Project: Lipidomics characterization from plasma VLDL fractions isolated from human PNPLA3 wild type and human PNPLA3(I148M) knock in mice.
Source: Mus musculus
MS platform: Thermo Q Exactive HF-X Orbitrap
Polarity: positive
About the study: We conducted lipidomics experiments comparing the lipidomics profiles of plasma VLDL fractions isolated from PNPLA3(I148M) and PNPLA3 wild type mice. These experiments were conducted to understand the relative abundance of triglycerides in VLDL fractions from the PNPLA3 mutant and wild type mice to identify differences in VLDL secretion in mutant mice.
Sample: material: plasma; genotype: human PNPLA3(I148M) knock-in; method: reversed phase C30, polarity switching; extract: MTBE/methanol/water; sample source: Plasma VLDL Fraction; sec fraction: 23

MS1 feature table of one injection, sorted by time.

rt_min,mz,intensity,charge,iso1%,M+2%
22.64,244.1405,1.6e5,-,-,-
22.64,267.1434,1.6e5,-,-,-
22.66,275.1235,4.4e5,-,-,-
22.66,941.8715,3.2e5,-,-,-
22.66,551.2409,2.7e5,-,-,-
22.66,989.8624,2.5e5,-,-,-
22.66,365.1360,2.3e5,-,-,-
22.66,965.0365,2.2e5,-,-,-
22.66,814.7153,2.1e5,-,-,-
22.66,876.8390,1.9e5,-,-,-
22.66,369.2977,1.8e5,-,-,-
22.66,295.2129,1.8e5,-,-,-
22.66,425.2872,1.8e5,-,-,-
22.66,739.7043,1.8e5,-,-,-
22.66,421.3645,1.7e5,-,-,-
22.66,275.1467,1.6e5,-,-,-
22.66,561.5723,1.6e5,-,-,-
22.66,235.1175,1.3e5,-,-,-
22.66,242.1248,1.3e5,-,-,-
22.67,443.1832,4.5e5,-,-,-
22.67,374.3029,4.5e5,-,-,-
22.67,993.0683,3.2e5,-,-,-
22.67,283.2244,3.2e5,-,-,-
22.67,344.1762,3.0e5,-,-,-
22.67,766.7182,2.7e5,-,-,-
22.67,390.2980,2.3e5,-,-,-
22.67,325.1615,2.3e5,-,-,-
22.67,1022.1032,2.1e5,-,-,-
22.67,221.1013,1.8e5,-,-,-
22.67,765.7200,1.8e5,-,-,-
22.67,444.3238,1.5e5,-,-,-
22.67,217.1198,1.4e5,-,-,-
22.69,215.1255,5.9e5,-,-,-
22.69,409.3121,3.9e5,-,-,-
22.69,215.1753,2.1e5,-,-,-
22.69,272.1857,1.6e5,-,-,-
22.69,406.2930,1.5e5,-,-,-
22.69,228.1457,1.4e5,-,-,-
22.70,345.1884,2.2e5,-,-,-
22.70,440.3852,1.7e5,-,-,-
22.70,937.0050,1.6e5,-,-,-
22.70,522.5083,1.4e5,-,-,-
22.72,920.8639,5.3e5,1,76,-
22.72,972.8960,2.6e5,-,-,-
22.72,409.3718,2.0e5,-,-,-
22.72,969.8894,1.4e5,-,-,-
22.72,589.6031,1.3e5,-,-,-
22.73,914.8544,4.9e5,1,64,-
22.73,729.6569,4.4e5,-,-,-
22.73,265.0907,3.7e5,-,-,-
22.73,537.5058,2.4e5,-,-,-
22.73,638.6275,2.4e5,-,-,-
22.73,373.1833,2.4e5,-,-,-
22.73,549.4817,2.3e5,-,-,-
22.73,438.3367,2.2e5,-,-,-
22.73,791.6898,2.1e5,-,-,-
22.73,771.6729,2.0e5,-,-,-
22.73,222.1713,1.9e5,-,-,-
22.73,361.0335,1.8e5,-,-,-
22.73,222.1349,1.5e5,-,-,-
22.75,336.3108,5.6e5,-,-,-
22.75,419.3155,4.8e5,-,-,-
22.75,261.2423,4.8e5,-,-,-
22.75,213.1598,4.5e5,-,-,-
22.75,354.3368,4.5e5,-,-,-
22.75,338.2172,3.5e5,-,-,-
22.75,591.5683,3.3e5,-,-,-
22.75,283.1871,2.7e5,-,-,-
22.75,240.1706,2.4e5,-,-,-
22.75,360.1806,2.3e5,-,-,-
22.75,421.3519,2.2e5,-,-,-
22.75,619.5997,2.1e5,-,-,-
22.75,291.2538,2.0e5,-,-,-
22.75,221.1759,2.0e5,-,-,-
22.76,331.1125,5.2e5,-,-,-
22.76,229.1547,5.1e5,-,-,-
22.76,217.1952,4.8e5,-,-,-
22.76,332.1491,3.7e5,-,-,-
22.76,209.1536,3.6e5,-,-,-
22.76,527.4353,3.6e5,-,-,-
22.76,420.3318,3.3e5,-,-,-
22.76,438.2277,3.1e5,-,-,-
22.76,658.6514,2.9e5,-,-,-
22.76,717.7250,2.3e5,-,-,-
22.76,446.3421,2.3e5,-,-,-
22.76,450.3370,2.0e5,-,-,-
22.76,211.0966,1.9e5,-,-,-
22.76,388.3420,1.4e5,-,-,-
22.78,231.1592,5.9e5,-,-,-
22.78,201.1639,5.5e5,-,-,-
22.78,336.3256,5.2e5,-,-,-
22.78,231.0936,4.8e5,-,-,-
22.78,313.2882,4.4e5,-,-,-
22.78,271.2267,4.2e5,-,-,-
22.78,205.1952,3.8e5,-,-,-
22.78,425.3655,3.7e5,-,-,-
22.78,285.2575,3.6e5,-,-,-
22.78,968.8838,3.6e5,-,-,-
22.78,1043.0303,3.5e5,-,-,-
22.78,713.6562,3.2e5,1,61,-
22.78,509.4747,2.8e5,-,-,-
22.78,371.3155,2.5e5,-,-,-
22.78,329.2447,2.4e5,-,-,-
22.78,214.1802,2.2e5,-,-,-
22.78,702.6888,2.1e5,-,-,-
22.78,261.1962,2.1e5,-,-,-
22.78,304.1212,2.0e5,-,-,-
22.78,217.1369,1.3e5,-,-,-
22.79,352.3209,6.0e5,-,-,-
22.79,270.2427,5.3e5,-,-,-
22.79,963.9067,5.2e5,-,-,-
22.79,719.6498,4.6e5,-,-,-
22.79,245.2264,4.6e5,-,-,-
22.79,261.2576,4.6e5,-,-,-
22.79,278.2689,4.0e5,-,-,-
22.79,521.5055,4.0e5,-,-,-
22.79,219.0862,4.0e5,-,-,-
22.79,339.0514,4.0e5,-,-,-
22.79,723.5118,4.0e5,-,-,-
22.79,995.9860,3.9e5,-,-,-
22.79,363.3103,3.2e5,-,-,-
22.79,307.2490,3.0e5,-,-,-
22.79,987.9100,3.0e5,-,-,-
22.79,221.2264,2.9e5,-,-,-
22.79,637.6248,2.8e5,-,-,-
22.79,279.1584,2.7e5,-,-,-
22.79,667.6623,2.6e5,-,-,-
22.79,343.1536,2.6e5,-,-,-
22.79,481.4437,2.5e5,-,-,-
22.79,327.3021,2.2e5,-,-,-
22.79,494.4778,2.0e5,-,-,-
22.79,407.3352,2.0e5,-,-,-
22.79,447.3459,1.7e5,-,-,-
22.79,239.1044,1.7e5,-,-,-
22.79,211.1441,1.7e5,-,-,-
22.79,267.2066,1.6e5,-,-,-
22.79,225.2074,1.5e5,-,-,-
22.80,227.2118,4.5e5,-,-,-
22.80,351.3297,3.4e5,-,-,-
22.80,290.2338,3.2e5,-,-,-
22.80,224.8884,3.0e5,-,-,-
22.80,679.6352,2.8e5,-,-,-
22.80,217.1199,2.3e5,-,-,-
22.80,542.4268,2.2e5,-,-,-
22.80,269.2109,2.0e5,-,-,-
22.80,565.5367,2.0e5,-,-,-
22.80,371.1017,2.0e5,-,-,-
22.80,364.3055,1.7e5,-,-,-
22.80,694.6909,1.6e5,-,-,-
22.80,673.5888,1.6e5,-,-,-
22.82,277.1283,4.7e5,-,-,-
22.82,565.5568,4.0e5,-,-,-
22.82,384.3472,2.7e5,-,-,-
22.82,306.3003,2.5e5,-,-,-
22.82,205.0748,1.8e5,-,-,-
22.83,493.4735,4.5e5,-,-,-
22.83,894.8486,3.7e5,-,-,-
22.83,207.1492,2.0e5,-,-,-
22.83,328.2844,1.5e5,-,-,-
22.85,430.3642,1.9e5,-,-,-
22.85,235.1302,1.9e5,-,-,-
22.85,577.5699,1.7e5,-,-,-
22.86,359.1675,4.0e5,-,-,-
22.86,946.8808,2.5e5,-,-,-
22.88,895.8095,4.0e5,-,-,-
22.88,321.2643,1.8e5,-,-,-
22.89,965.0367,2.5e5,-,-,-
22.89,327.1777,1.2e5,-,-,-
22.91,992.9021,4.4e5,1,80,-
22.91,392.3134,4.3e5,-,-,-
22.91,1022.1028,1.9e5,-,-,-
22.91,432.2806,1.8e5,-,-,-
22.91,378.3212,1.7e5,-,-,-
22.91,547.2889,1.6e5,-,-,-
22.91,325.2597,1.6e5,-,-,-
22.91,252.1810,1.5e5,-,-,-
22.91,263.1866,1.4e5,-,-,-
22.92,765.7199,2.0e5,-,-,-
22.92,942.8850,1.7e5,-,-,-
22.92,213.1711,1.2e5,-,-,-
22.94,279.1439,2.0e5,-,-,-
22.94,761.6735,1.8e5,-,-,-
22.94,360.3236,1.8e5,-,-,-
22.94,311.2558,1.7e5,-,-,-
22.94,218.1080,1.5e5,-,-,-
22.94,235.1179,1.5e5,-,-,-
22.94,440.3138,1.4e5,-,-,-
22.95,383.3671,5.3e5,1,31,-
22.95,255.1450,2.1e5,-,-,-
22.95,406.2930,2.1e5,-,-,-
22.95,249.1558,1.9e5,-,-,-
22.95,309.2034,1.8e5,-,-,-
22.95,248.1121,1.4e5,-,-,-
22.95,225.2073,1.3e5,-,-,-
22.97,674.6204,1.7e5,-,-,-
22.97,268.1396,1.5e5,-,-,-
22.97,254.1610,1.4e5,-,-,-
22.98,337.1045,3.7e5,-,-,-
22.98,878.8548,2.9e5,1,51,-
22.98,241.0696,1.4e5,-,-,-
23.00,986.9092,3.0e5,-,-,-
23.00,994.0717,2.2e5,-,-,-
23.00,337.1603,2.0e5,-,-,-
23.00,341.1570,1.8e5,-,-,-
23.00,252.1084,1.5e5,-,-,-
23.01,642.6199,5.6e5,1,46,-
23.02,207.1492,1.7e5,-,-,-
23.02,245.1360,1.5e5,-,-,-
23.04,967.8837,5.8e5,-,-,-
23.04,966.8853,5.1e5,-,-,-
23.04,350.2663,4.2e5,-,-,-
23.04,785.6886,3.0e5,-,-,-
23.04,310.1122,1.3e5,-,-,-
23.04,600.4687,1.1e5,-,-,-
23.05,444.3238,2.4e5,-,-,-
23.05,1077.1618,1.8e5,-,-,-
23.05,210.0850,1.7e5,-,-,-
23.05,275.1465,1.5e5,-,-,-
23.05,329.2446,1.4e5,-,-,-
23.05,310.3105,1.2e5,-,-,-
23.07,969.8960,1.9e5,-,-,-
23.07,537.5060,1.5e5,-,-,-
23.08,215.0791,5.0e5,-,-,-
23.08,374.3028,4.5e5,-,-,-
23.08,961.8995,2.6e5,-,-,-
23.08,483.2720,2.2e5,-,-,-
23.08,281.1596,1.9e5,-,-,-
23.08,323.1825,1.4e5,-,-,-
23.08,293.1722,1.3e5,-,-,-
23.10,852.8395,2.7e5,-,-,-
23.10,390.2979,2.5e5,-,-,-
23.10,970.9167,2.5e5,1,89,-
23.10,271.1765,1.8e5,-,-,-
23.10,1050.1345,1.7e5,-,-,-
23.10,249.0959,1.5e5,-,-,-
23.10,440.3854,1.3e5,-,-,-
23.10,354.2851,1.3e5,-,-,-
23.11,757.6931,1.6e5,-,-,-
23.11,701.7291,1.6e5,-,-,-
23.11,457.2773,1.5e5,-,-,-
23.11,341.2297,1.5e5,-,-,-
23.11,773.7858,1.4e5,-,-,-
23.11,327.1778,1.3e5,-,-,-
23.13,923.8410,2.6e5,-,-,-
23.13,740.7010,1.7e5,-,-,-
23.13,615.4880,1.2e5,-,-,-
23.14,214.2165,1.7e5,-,-,-
23.14,309.1535,1.6e5,-,-,-
23.14,213.1710,1.2e5,-,-,-
23.16,619.6004,2.4e5,-,-,-
23.16,948.8975,2.1e5,1,72,-
23.16,739.7051,1.5e5,-,-,-
23.16,706.5943,1.5e5,-,-,-
23.16,801.4949,1.4e5,-,-,-
23.16,830.7103,1.3e5,-,-,-
23.16,440.3141,1.3e5,-,-,-
23.16,205.0748,1.3e5,-,-,-
23.17,744.6746,2.0e5,-,-,-
23.17,264.1810,1.7e5,-,-,-
23.17,278.1600,1.5e5,-,-,-
23.17,211.1441,1.4e5,-,-,-
23.17,216.1456,1.4e5,-,-,-
23.17,293.1968,1.3e5,-,-,-
23.17,386.3265,1.2e5,-,-,-
23.19,304.1211,1.8e5,-,-,-
23.20,228.1456,1.4e5,-,-,-
23.20,209.1649,1.4e5,-,-,-
23.20,240.1531,1.3e5,-,-,-
23.22,281.1221,4.0e5,-,-,-
23.22,257.1360,1.7e5,-,-,-
23.22,313.1982,1.6e5,-,-,-
23.22,549.4817,1.5e5,-,-,-
23.23,897.8255,3.5e5,1,56,-
23.23,964.9111,3.2e5,-,-,-
23.23,766.7174,2.6e5,-,-,-
23.25,546.2855,4.8e5,-,-,-
23.25,287.1466,2.6e5,-,-,-
23.25,452.3582,2.0e5,-,-,-
23.25,278.2690,1.8e5,-,-,-
23.25,988.9276,1.8e5,1,84,-
23.25,255.2178,1.7e5,-,-,-
23.25,669.6280,1.7e5,-,-,-
23.25,267.1436,1.6e5,-,-,-
23.25,453.3981,1.5e5,-,-,-
23.25,277.2021,1.5e5,-,-,-
23.25,217.1198,1.5e5,-,-,-
23.25,276.1569,1.5e5,-,-,-
23.25,735.6380,1.2e5,-,-,-
23.26,686.4396,1.9e5,-,-,-
23.26,365.1922,1.9e5,-,-,-
23.26,271.1764,1.8e5,-,-,-
23.26,408.3321,1.5e5,-,-,-
23.26,561.5725,1.4e5,-,-,-
23.26,1078.1647,1.1e5,-,-,-
23.28,341.1567,1.8e5,-,-,-
23.28,212.1758,1.7e5,-,-,-
23.28,224.1499,1.6e5,-,-,-
23.28,327.1777,1.6e5,-,-,-
23.28,263.1865,1.6e5,-,-,-
23.29,266.1475,2.1e5,-,-,-
23.29,966.0403,2.1e5,-,-,-
23.29,286.2376,1.5e5,-,-,-
23.29,215.1390,1.4e5,-,-,-
23.29,219.1240,1.3e5,-,-,-
23.31,761.6704,2.9e5,-,-,-
23.31,937.0053,2.0e5,-,-,-
23.31,499.4038,1.8e5,-,-,-
23.31,920.8914,1.8e5,-,-,-
23.31,220.1057,1.7e5,-,-,-
23.31,321.2642,1.7e5,-,-,-
23.31,325.2598,1.6e5,-,-,-
23.31,281.2334,1.3e5,-,-,-
23.31,252.1452,1.3e5,-,-,-
23.31,277.0691,1.3e5,-,-,-
23.32,251.1254,1.7e5,-,-,-
23.32,254.1609,1.6e5,-,-,-
23.32,212.1951,1.5e5,-,-,-
23.32,430.3643,1.4e5,-,-,-
23.33,593.5879,1.8e5,-,-,-
23.35,871.8091,2.0e5,-,-,-
23.35,216.1595,1.6e5,-,-,-
23.36,922.8809,2.2e5,-,-,-
23.36,549.4821,1.4e5,-,-,-
23.38,533.5413,1.6e5,-,-,-
23.39,201.1598,3.3e5,-,-,-
23.39,1100.0942,2.0e5,-,-,-
23.39,1071.9392,1.7e5,-,-,-
23.41,786.6846,5.4e5,-,-,-
23.41,344.1762,3.8e5,-,-,-
23.41,717.6140,2.6e5,-,-,-
23.41,218.1081,1.9e5,-,-,-
23.41,295.1512,1.7e5,-,-,-
23.41,739.7041,1.6e5,-,-,-
23.41,320.1463,1.6e5,-,-,-
23.41,432.2803,1.4e5,-,-,-
23.42,518.2600,2.2e5,-,-,-
23.42,743.6779,1.9e5,-,-,-
23.42,475.3936,1.9e5,-,-,-
23.42,305.1574,1.8e5,-,-,-
23.42,453.3981,1.6e5,-,-,-
23.42,381.3406,1.4e5,-,-,-
23.42,243.1703,1.3e5,-,-,-
23.44,1042.0268,3.0e5,-,-,-
23.44,340.3323,2.4e5,-,-,-
23.44,229.1048,1.8e5,-,-,-
23.44,293.2086,1.7e5,-,-,-
23.44,215.1391,1.3e5,-,-,-
23.44,283.0701,1.3e5,-,-,-
23.45,770.6896,3.3e5,-,-,-
23.45,962.9118,2.6e5,-,-,-
23.45,258.1561,2.1e5,-,-,-
23.45,209.1649,1.8e5,-,-,-
23.45,291.2539,1.7e5,-,-,-
23.45,264.1810,1.4e5,-,-,-
23.45,674.6207,1.4e5,-,-,-
23.45,309.1534,1.3e5,-,-,-
23.47,972.9320,2.1e5,-,-,-
23.47,224.1499,1.8e5,-,-,-
23.47,686.4394,1.4e5,-,-,-
23.47,552.2440,1.3e5,-,-,-
23.47,1044.0323,1.3e5,-,-,-
23.47,689.6440,1.2e5,-,-,-
23.48,906.8856,2.2e5,-,-,-
23.48,278.1601,1.3e5,-,-,-
23.50,225.2073,1.7e5,-,-,-
23.50,669.6276,1.6e5,-,-,-
23.50,365.1921,1.5e5,-,-,-
23.50,263.1115,1.5e5,-,-,-
23.50,537.5060,1.5e5,-,-,-
23.51,279.1063,4.2e5,-,-,-
23.51,213.1710,1.5e5,-,-,-
23.51,230.1752,1.3e5,-,-,-
23.51,219.1241,1.3e5,-,-,-
23.51,270.1558,1.2e5,-,-,-
23.52,420.3318,1.8e5,-,-,-
23.52,341.2298,1.4e5,-,-,-
23.54,204.1238,2.0e5,-,-,-
23.54,859.7621,1.1e5,-,-,-
23.55,815.7173,1.7e5,-,-,-
23.55,259.1518,1.3e5,-,-,-
23.57,269.0646,4.1e5,-,-,-
23.57,477.4784,1.5e5,-,-,-
23.58,524.3674,1.9e5,-,-,-
23.58,251.1252,1.7e5,-,-,-
23.58,254.1610,1.6e5,-,-,-
23.58,791.6898,1.5e5,-,-,-
23.58,1071.9397,1.5e5,-,-,-
23.58,706.6422,1.4e5,-,-,-
23.60,245.1361,1.7e5,-,-,-
23.60,273.1311,1.6e5,-,-,-
23.60,252.1086,1.5e5,-,-,-
23.60,226.1550,1.2e5,-,-,-
23.61,1154.1532,2.0e5,-,-,-
23.61,440.3140,1.9e5,-,-,-
23.61,281.1722,1.3e5,-,-,-
23.61,421.3653,1.1e5,-,-,-
23.63,814.7151,2.6e5,-,-,-
23.63,769.6931,1.8e5,-,-,-
23.63,305.1573,1.3e5,-,-,-
23.64,1021.1000,2.9e5,-,-,-
